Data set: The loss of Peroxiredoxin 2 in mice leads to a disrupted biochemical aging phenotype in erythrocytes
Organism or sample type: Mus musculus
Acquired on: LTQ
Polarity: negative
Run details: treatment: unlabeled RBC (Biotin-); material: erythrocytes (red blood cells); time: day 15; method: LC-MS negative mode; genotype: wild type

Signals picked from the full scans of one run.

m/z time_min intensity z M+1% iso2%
222.4 0.06 2.5e3 - - -
244.7 0.13 1.7e3 - - -
270.3 0.17 1.6e3 - - -
351.1 0.17 1.6e3 - - -
156.4 0.20 3.1e3 - - -
120.3 0.20 2.9e3 - - -
316.8 0.26 1.5e3 - - -
226.5 0.27 1.6e3 - - -
245.0 0.37 1.3e3 - - -
120.3 0.41 3.5e3 - - -
156.2 0.44 1.8e3 - - -
228.3 0.47 1.6e3 - - -
195.0 0.48 4.5e3 - - -
553.0 0.53 1.7e3 1 25 -
222.6 0.53 2.2e3 - - -
342.9 0.53 2.1e3 1 29 -
287.0 0.54 3.2e3 - - -
572.9 0.54 1.4e3 - - -
604.8 0.55 4.7e3 1 6 9
796.5 0.55 3.1e3 1 24 -
369.1 0.55 1.7e3 - - -
274.5 0.55 1.3e3 - - -
380.0 0.56 1.8e3 - - -
456.8 0.56 1.7e3 - - -
432.8 0.57 8.9e3 1 7 -
309.0 0.57 2.7e3 - - -
716.3 0.57 2.3e3 - - -
422.2 0.57 1.7e3 - - -
483.1 0.57 1.5e3 - - -
370.9 0.57 1.3e4 1 9 19
352.9 0.57 9.6e3 - - -
522.1 0.57 8.5e3 - - -
376.8 0.57 3.1e3 - - -
334.9 0.57 2.7e3 - - -
538.5 0.57 2.5e3 - - -
300.9 0.58 2.1e3 - - -
354.1 0.59 1.2e4 - - -
558.6 0.59 8.0e3 1 29 -
436.8 0.59 6.0e3 - - -
452.9 0.59 3.1e3 - - -
579.0 0.59 3.0e3 - - -
468.6 0.59 2.8e3 - - -
271.1 0.59 1.9e3 - - -
288.2 0.59 1.9e3 - - -
187.1 0.59 7.3e3 - - -
451.8 0.59 5.7e3 - - -
730.8 0.59 2.1e3 - - -
632.6 0.59 1.8e3 - - -
326.9 0.60 1.2e4 - - -
103.2 0.60 1.1e4 - - -
289.1 0.60 9.9e3 - - -
454.7 0.60 9.9e3 - - -
392.8 0.60 8.3e3 - - -
560.6 0.60 7.8e3 - - -
552.6 0.60 6.4e3 - - -
114.3 0.60 4.9e3 - - -
402.6 0.60 4.5e3 - - -
620.6 0.60 4.3e3 - - -
650.6 0.60 3.8e3 - - -
480.7 0.60 3.8e3 - - -
656.3 0.60 3.0e3 - - -
548.9 0.60 2.9e3 - - -
658.4 0.60 2.9e3 - - -
297.2 0.60 2.9e3 - - -
682.9 0.60 2.9e3 - - -
261.2 0.60 2.6e3 - - -
349.1 0.60 2.2e3 - - -
446.9 0.60 2.2e3 - - -
359.0 0.60 2.1e3 - - -
544.9 0.60 1.7e3 - - -
320.6 0.60 1.7e3 - - -
524.4 0.60 1.6e3 - - -
744.8 0.60 1.5e3 - - -
717.7 0.60 1.5e3 - - -
374.8 0.60 1.4e3 - - -
424.7 0.61 1.3e4 - - -
259.1 0.61 1.2e4 - - -
562.7 0.61 9.4e3 - - -
177.0 0.61 8.9e3 - - -
660.3 0.61 7.0e3 - - -
426.1 0.61 6.8e3 1 23 -
387.0 0.61 6.1e3 1 20 -
782.1 0.61 5.8e3 - - -
588.5 0.61 5.6e3 - - -
260.4 0.61 3.9e3 - - -
436.1 0.61 3.6e3 - - -
799.3 0.61 3.5e3 - - -
502.5 0.61 3.2e3 1 53 -
582.5 0.61 2.8e3 1 46 -
432.3 0.61 2.5e3 - - -
584.9 0.61 2.5e3 - - -
843.0 0.61 2.4e3 - - -
680.2 0.61 2.3e3 - - -
702.8 0.61 2.3e3 - - -
637.3 0.61 2.2e3 1 39 -
330.7 0.61 2.2e3 - - -
402.9 0.61 2.1e3 - - -
558.0 0.61 1.6e3 - - -
698.2 0.61 1.5e3 - - -
555.0 0.61 1.5e3 - - -
316.7 0.61 1.5e3 - - -
383.7 0.61 1.5e3 - - -
356.9 0.62 1.1e4 - - -
701.5 0.62 1.1e4 - - -
562.5 0.62 8.7e3 - - -
741.9 0.62 5.2e3 - - -
647.7 0.62 3.9e3 - - -
174.2 0.62 2.9e3 - - -
839.9 0.62 2.7e3 - - -
529.8 0.62 2.2e3 - - -
730.0 0.62 1.6e3 - - -
775.5 0.62 1.5e3 - - -
718.3 0.62 1.5e3 - - -
226.2 0.62 1.4e3 - - -
364.8 0.62 1.3e4 - - -
662.5 0.62 7.8e3 - - -
701.9 0.62 3.1e3 - - -
500.6 0.62 2.3e3 - - -
431.9 0.62 2.1e3 - - -
880.2 0.62 1.4e3 - - -
402.2 0.63 5.1e3 1 36 -
665.0 0.63 3.7e3 - - -
290.1 0.63 2.7e3 - - -
745.8 0.63 2.0e3 - - -
630.8 0.63 1.8e3 - - -
657.3 0.63 1.7e3 - - -
720.2 0.63 1.3e3 - - -
806.5 0.64 1.4e4 1 66 -
267.0 0.64 1.2e4 - - -
176.1 0.64 4.2e3 - - -
724.9 0.64 2.9e3 - - -
178.2 0.64 2.9e3 - - -
323.4 0.64 2.5e3 - - -
378.9 0.64 2.0e3 - - -
760.7 0.64 1.5e3 - - -
148.1 0.64 1.1e4 - - -
341.9 0.64 8.0e3 - - -
170.0 0.64 6.7e3 - - -
248.2 0.64 5.0e3 - - -
274.0 0.64 2.4e3 - - -
531.9 0.64 2.0e3 - - -
727.0 0.64 1.5e3 - - -
160.1 0.65 7.9e3 - - -
192.2 0.65 3.4e3 - - -
232.2 0.65 2.9e3 - - -
238.0 0.65 2.0e3 - - -
140.2 0.66 1.3e4 - - -
357.4 0.66 7.7e3 - - -
379.9 0.66 7.7e3 - - -
291.1 0.66 7.6e3 - - -
358.3 0.66 7.1e3 - - -
299.3 0.66 6.9e3 - - -
128.1 0.66 2.9e3 - - -
351.5 0.66 1.6e3 - - -
211.0 0.67 1.1e4 - - -
402.6 0.67 1.5e4 - - -
298.9 0.67 1.5e4 - - -
294.8 0.67 1.2e4 - - -
209.0 0.67 1.1e4 - - -
664.3 0.68 1.4e4 - - -
308.9 0.68 1.4e4 - - -
589.6 0.68 1.4e4 - - -
445.6 0.68 1.3e4 - - -
320.8 0.68 1.3e4 - - -
421.8 0.68 1.2e4 - - -
392.8 0.68 1.2e4 - - -
314.8 0.68 9.4e3 - - -
406.8 0.69 1.5e4 - - -
521.5 0.69 1.5e4 - - -
857.2 0.69 1.5e4 - - -
425.0 0.69 1.5e4 - - -
546.5 0.69 1.4e4 - - -
497.5 0.69 1.4e4 - - -
821.6 0.69 1.4e4 - - -
704.8 0.69 1.4e4 - - -
262.8 0.69 1.4e4 - - -
608.2 0.69 1.4e4 - - -
627.1 0.69 1.4e4 - - -
382.0 0.69 1.4e4 - - -
716.1 0.69 1.3e4 - - -
586.8 0.69 1.3e4 - - -
583.4 0.69 1.3e4 - - -
552.4 0.69 1.3e4 - - -
417.8 0.69 1.3e4 - - -
420.2 0.69 1.2e4 - - -
853.2 0.69 1.1e4 - - -
380.9 0.69 1.1e4 - - -
897.6 0.69 9.3e3 - - -
914.7 0.69 9.3e3 - - -
242.9 0.69 8.7e3 - - -
499.9 0.69 1.5e4 - - -
388.0 0.69 1.5e4 - - -
489.9 0.69 1.5e4 - - -
681.0 0.69 1.5e4 - - -
454.7 0.69 1.4e4 - - -
589.0 0.69 1.4e4 - - -
602.2 0.69 1.3e4 - - -
707.8 0.69 1.3e4 - - -
874.8 0.69 1.2e4 - - -
726.0 0.69 1.1e4 - - -
